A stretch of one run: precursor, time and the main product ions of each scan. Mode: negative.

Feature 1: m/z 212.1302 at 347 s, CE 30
156.0111 23
148.1116 100
146.0960 47
140.9999 35
136.0424 24
134.0266 7
92.0490 31

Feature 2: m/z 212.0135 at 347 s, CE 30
156.0110 17
148.1116 100
146.0959 49
140.9999 35
136.0420 19
134.0263 5
92.0490 30

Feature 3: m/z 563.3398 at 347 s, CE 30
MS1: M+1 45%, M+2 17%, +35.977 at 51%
563.3443 4
493.2615 100

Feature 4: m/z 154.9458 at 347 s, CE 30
154.9458 100
72.9915 5
71.9989 1

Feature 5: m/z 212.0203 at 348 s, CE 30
156.0110 21
148.1116 100
146.0959 51
140.9998 32
136.0422 24
134.0269 5
92.0490 32

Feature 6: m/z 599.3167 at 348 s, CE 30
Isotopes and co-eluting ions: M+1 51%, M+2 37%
563.3378 21
493.2624 100
386.4690 16
386.2578 17
203.1171 24

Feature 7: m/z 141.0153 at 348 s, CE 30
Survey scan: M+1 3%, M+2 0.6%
137.6025 77
97.5351 81
80.2422 72
77.8424 74
73.6612 100

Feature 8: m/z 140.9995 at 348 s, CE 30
90.1428 65
88.1379 77
85.7069 69
82.6377 100
70.4218 76

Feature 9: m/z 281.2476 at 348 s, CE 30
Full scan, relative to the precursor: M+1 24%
281.2475 100

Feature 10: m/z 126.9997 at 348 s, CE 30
110.3172 100
72.1099 93

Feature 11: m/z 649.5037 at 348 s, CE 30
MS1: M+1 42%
529.5457 90
352.0124 83
226.1297 100
167.1325 92

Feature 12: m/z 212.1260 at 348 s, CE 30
212.1231 7
156.0110 22
148.1116 100
146.0959 45
141.0000 33
136.0422 23
134.0265 5
92.0490 29

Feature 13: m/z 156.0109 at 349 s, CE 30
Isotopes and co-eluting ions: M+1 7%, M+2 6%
156.0109 100
92.0490 50
79.9795 3
78.9717 3

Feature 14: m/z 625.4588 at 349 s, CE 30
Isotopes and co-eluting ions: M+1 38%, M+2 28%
535.8224 100
529.3066 94
408.2222 85
129.1210 74
80.9735 83

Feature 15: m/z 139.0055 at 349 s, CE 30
139.0058 29
136.1730 5
121.9022 5
96.9585 100

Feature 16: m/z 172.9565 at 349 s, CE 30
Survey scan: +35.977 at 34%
172.9565 20
154.9458 100

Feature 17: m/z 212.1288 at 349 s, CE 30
156.0110 21
148.1116 100
146.0959 47
140.9999 35
136.0421 25
134.0268 5
92.0490 31

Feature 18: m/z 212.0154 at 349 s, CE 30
156.0110 24
148.1116 100
146.0958 48
141.0000 35
136.0422 26
134.0268 6
92.0490 33

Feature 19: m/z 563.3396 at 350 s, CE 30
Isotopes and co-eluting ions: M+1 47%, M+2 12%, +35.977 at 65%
563.3407 4
493.2615 100

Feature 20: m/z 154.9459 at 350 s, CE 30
154.9458 100
72.9916 2

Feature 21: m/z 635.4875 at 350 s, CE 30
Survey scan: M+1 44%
359.1046 78
354.8913 91
203.1152 100
110.8430 76
95.1221 72
90.9064 81

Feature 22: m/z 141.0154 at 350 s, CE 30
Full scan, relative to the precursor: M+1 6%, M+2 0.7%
122.2219 100

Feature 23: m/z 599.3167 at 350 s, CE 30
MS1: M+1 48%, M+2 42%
563.3399 11
493.2621 100
343.9352 5
210.8219 5
87.9649 5
83.0728 6

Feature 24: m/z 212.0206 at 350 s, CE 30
212.0241 8
156.0110 24
148.1116 100
146.0959 51
140.9999 35
136.0422 25
134.0265 5
92.0490 29

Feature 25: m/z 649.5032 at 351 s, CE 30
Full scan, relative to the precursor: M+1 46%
323.5186 50
234.1223 53
199.5121 100
199.4921 96
159.5788 52
109.6302 43
88.5343 43
83.0368 40
82.7833 53
81.1031 52

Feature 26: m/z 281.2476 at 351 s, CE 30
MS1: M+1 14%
281.2476 100
116.9706 1

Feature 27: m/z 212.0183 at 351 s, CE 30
156.0111 22
148.1117 100
146.0959 54
140.9999 34
136.0422 23
92.0490 29

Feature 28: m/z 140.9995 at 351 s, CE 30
82.1766 100

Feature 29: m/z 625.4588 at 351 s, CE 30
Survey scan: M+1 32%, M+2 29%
492.5957 100
316.0200 75
294.8036 75
81.8925 75

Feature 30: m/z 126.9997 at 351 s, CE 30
97.8546 100

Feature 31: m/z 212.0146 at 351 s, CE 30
156.0110 19
148.1117 100
146.0959 50
141.0000 34
136.0423 23
92.0490 32

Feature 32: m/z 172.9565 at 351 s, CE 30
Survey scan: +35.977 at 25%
172.9565 20
154.9458 100

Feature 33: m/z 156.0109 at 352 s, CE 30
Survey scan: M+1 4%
156.0109 100
92.0490 44
79.9795 3
78.9718 3

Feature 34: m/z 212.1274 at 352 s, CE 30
156.0106 20
148.1116 100
146.0960 46
140.9999 34
136.0422 24
134.0265 5
92.0490 29

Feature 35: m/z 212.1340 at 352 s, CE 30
212.1364 7
156.0110 24
148.1116 100
146.0960 47
140.9999 33
136.0423 25
134.0265 6
92.0489 34

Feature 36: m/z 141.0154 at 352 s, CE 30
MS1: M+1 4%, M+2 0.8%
136.7967 98
132.8803 100
88.5024 94
84.2866 88
82.2424 91

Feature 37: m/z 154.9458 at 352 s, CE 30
154.9459 100
139.3402 1
123.4753 1
72.9913 4

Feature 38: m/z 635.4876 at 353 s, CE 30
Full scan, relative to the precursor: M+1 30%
520.4240 100
511.7819 86
336.0018 79
217.9103 77
197.0735 75
163.8680 84
155.1872 79
87.9534 84

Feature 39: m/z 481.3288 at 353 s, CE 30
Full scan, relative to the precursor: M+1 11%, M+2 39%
304.2074 100
270.6708 48
206.2853 42
196.8117 54
114.2124 46
113.4309 43
97.1584 46

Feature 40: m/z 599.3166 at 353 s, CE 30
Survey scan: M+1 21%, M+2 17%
591.8364 78
521.8357 88
493.2585 100
446.7226 85
313.7649 88
213.2690 87
204.7791 85
128.0847 77

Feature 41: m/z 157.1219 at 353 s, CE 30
157.1220 100
113.9245 56
98.9376 17
93.0525 5
75.0070 4

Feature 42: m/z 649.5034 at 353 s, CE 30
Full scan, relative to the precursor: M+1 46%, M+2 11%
524.5550 52
420.2240 45
343.5101 53
272.7790 55
199.5025 100
199.4836 50
135.3675 51
123.4589 45

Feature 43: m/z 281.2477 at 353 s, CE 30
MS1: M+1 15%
281.2476 100
70.3100 1

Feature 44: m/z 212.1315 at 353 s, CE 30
156.0111 21
148.1116 100
146.0959 50
141.0000 35
136.0422 25
134.0268 6
92.0491 28

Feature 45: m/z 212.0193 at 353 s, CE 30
156.0109 22
148.1117 100
146.0960 48
140.9999 31
136.0421 22
134.0264 7
92.0489 32

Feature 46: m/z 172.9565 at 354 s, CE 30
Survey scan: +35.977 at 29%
172.9564 21
154.9458 100

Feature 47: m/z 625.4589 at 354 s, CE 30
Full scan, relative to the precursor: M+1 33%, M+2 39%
594.5465 100
457.3360 97
282.3120 97
163.1697 92
98.0673 89
95.9990 97

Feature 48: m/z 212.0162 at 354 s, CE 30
156.0108 27
148.1116 100
146.0959 50
140.9999 32
136.0422 25
134.0265 6
93.0331 5
92.0490 34

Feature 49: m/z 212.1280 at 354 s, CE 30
156.0109 23
148.1116 100
146.0959 45
140.9999 34
136.0422 22
134.0265 6
92.0490 32

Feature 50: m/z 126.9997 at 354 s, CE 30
126.9033 100

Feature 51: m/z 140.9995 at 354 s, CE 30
111.5476 100
100.7307 93
82.2848 84

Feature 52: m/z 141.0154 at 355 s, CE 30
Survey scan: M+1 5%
133.1426 87
121.1409 80
118.8175 88
109.8965 100
85.5671 85
71.7312 94

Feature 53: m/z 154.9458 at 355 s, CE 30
154.9458 100
91.0659 1
77.9155 1
74.9073 1
72.9916 5

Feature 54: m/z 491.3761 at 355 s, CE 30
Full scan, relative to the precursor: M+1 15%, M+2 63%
395.3871 100

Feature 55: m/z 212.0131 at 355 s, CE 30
156.0106 21
148.1116 100
146.0959 52
140.9999 32
136.0420 21
134.0264 5
92.0490 31

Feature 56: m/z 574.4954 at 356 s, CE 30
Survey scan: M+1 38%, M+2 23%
231.0298 81
203.1266 100

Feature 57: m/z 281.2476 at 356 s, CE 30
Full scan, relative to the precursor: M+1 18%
281.2476 100
281.1710 1

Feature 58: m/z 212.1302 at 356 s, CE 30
156.0109 21
148.1116 100
146.0960 52
140.9999 31
136.0422 25
134.0267 8
92.0489 32

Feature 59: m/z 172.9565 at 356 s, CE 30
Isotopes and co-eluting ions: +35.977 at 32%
172.9565 19
154.9458 100

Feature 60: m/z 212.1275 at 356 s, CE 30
156.0109 23
148.1116 100
146.0960 47
140.9999 33
136.0422 23
134.0265 7
92.0490 32

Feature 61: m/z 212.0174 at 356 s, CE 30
156.0108 23
148.1116 100
146.0960 51
140.9998 31
136.0422 21
134.0265 5
92.0490 30

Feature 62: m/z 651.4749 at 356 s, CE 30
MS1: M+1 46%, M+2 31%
481.0461 87
304.2211 100
271.5300 66
132.7812 64
104.2745 65

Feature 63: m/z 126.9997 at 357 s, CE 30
82.1812 91
75.3588 100

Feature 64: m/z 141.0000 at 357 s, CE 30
131.7621 87
131.0568 86
111.6971 100
97.7086 95
88.4371 81
84.3268 95
76.5043 93
71.9982 81

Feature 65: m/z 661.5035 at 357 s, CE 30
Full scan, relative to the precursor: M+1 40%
458.6115 42
315.2313 45
304.1983 100
199.7416 52
109.2809 47
93.4068 46
70.7169 44

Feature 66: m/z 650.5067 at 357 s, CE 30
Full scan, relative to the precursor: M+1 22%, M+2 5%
301.9050 97
154.1941 90
120.8427 100
117.0934 90

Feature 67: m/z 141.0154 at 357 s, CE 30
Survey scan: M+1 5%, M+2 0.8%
97.5652 89
94.2526 78
87.0594 100

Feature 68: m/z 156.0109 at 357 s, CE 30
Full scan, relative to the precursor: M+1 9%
156.0109 100
92.0490 48
79.9795 3
78.9718 3

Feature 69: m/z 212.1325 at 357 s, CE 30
212.1356 8
156.0109 22
148.1116 100
146.0959 49
140.9999 38
136.0422 27
134.0268 7
92.0490 32

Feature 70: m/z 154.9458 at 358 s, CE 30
154.9458 100
97.7573 1
79.2657 1
72.9913 2

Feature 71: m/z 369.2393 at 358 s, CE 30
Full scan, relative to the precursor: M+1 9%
304.2149 100
263.3128 23
140.3569 24
127.0805 22
95.3291 24
91.1424 23

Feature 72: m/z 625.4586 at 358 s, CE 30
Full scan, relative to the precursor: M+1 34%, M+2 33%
366.2215 96
349.4671 100
136.2685 90
84.6122 85

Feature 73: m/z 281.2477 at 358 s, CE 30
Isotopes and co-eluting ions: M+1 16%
281.3222 1
281.2476 100

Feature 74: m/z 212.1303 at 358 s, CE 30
156.0111 19
148.1116 100
146.0960 49
140.9999 30
136.0424 22
92.0490 30

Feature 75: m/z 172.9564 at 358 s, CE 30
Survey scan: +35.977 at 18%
172.9565 19
154.9458 100

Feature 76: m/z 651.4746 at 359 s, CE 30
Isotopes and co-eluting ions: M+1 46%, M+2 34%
565.2510 72
304.2024 100
222.6424 66
165.4848 74
141.6638 80
118.3595 60
87.0907 61
82.4657 60

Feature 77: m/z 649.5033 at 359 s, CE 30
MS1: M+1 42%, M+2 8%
215.0729 69
201.2829 100
196.7384 66
190.9267 63
179.3826 65
168.7229 62
113.1071 73
100.4847 64
78.5275 59

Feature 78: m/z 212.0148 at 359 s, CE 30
156.0112 21
148.1116 100
146.0960 44
140.9998 34
136.0420 22
134.0267 5
92.0490 28

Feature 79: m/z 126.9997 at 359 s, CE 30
108.4596 100
97.4588 79
88.7528 78

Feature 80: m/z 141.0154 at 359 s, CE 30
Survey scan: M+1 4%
134.4812 100
118.9565 94
70.9114 90

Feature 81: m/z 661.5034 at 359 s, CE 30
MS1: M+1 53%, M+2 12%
216.9600 61
201.2716 100
176.4119 60
132.2997 69
109.3214 56
95.5857 63
86.0572 52
80.9204 66
80.2667 64

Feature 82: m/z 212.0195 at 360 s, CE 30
196.7771 9
156.0111 21
148.1117 100
146.0960 45
140.9999 30
136.0423 19
134.0264 6
92.0490 30

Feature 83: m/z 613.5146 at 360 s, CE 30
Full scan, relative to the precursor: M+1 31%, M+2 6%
566.7255 12
553.5277 100
552.5207 14
481.3023 45
352.1057 12
333.0292 12
142.1411 11
71.0211 10

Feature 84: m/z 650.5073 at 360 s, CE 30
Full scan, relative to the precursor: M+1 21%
386.1104 91
354.1046 100
315.3369 95
93.0509 96

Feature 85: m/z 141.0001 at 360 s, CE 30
125.3971 91
75.8975 100

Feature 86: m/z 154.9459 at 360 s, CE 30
154.9458 100
148.1481 2
125.7724 2
87.9479 1
77.8188 2

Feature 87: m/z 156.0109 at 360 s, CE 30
156.0110 100
92.0490 44

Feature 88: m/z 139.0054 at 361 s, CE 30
139.0056 28
96.9585 100

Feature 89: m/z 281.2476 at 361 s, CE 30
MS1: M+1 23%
281.2476 100
116.9709 1

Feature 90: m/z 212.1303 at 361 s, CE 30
156.0110 21
148.1116 100
146.0959 50
140.9998 33
136.0421 23
134.0266 5
92.0490 32

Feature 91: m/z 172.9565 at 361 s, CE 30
172.9564 20
154.9458 100

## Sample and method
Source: Homo sapiens
Acquired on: Thermo Q Exactive Plus Orbitrap
Preparation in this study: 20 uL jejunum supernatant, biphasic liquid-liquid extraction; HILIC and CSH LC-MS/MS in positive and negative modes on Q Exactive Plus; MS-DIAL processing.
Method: CSH, negative mode
Material: jejunum lumen supernatant
Time: time point 8
Run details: factor: Time point 8
Study: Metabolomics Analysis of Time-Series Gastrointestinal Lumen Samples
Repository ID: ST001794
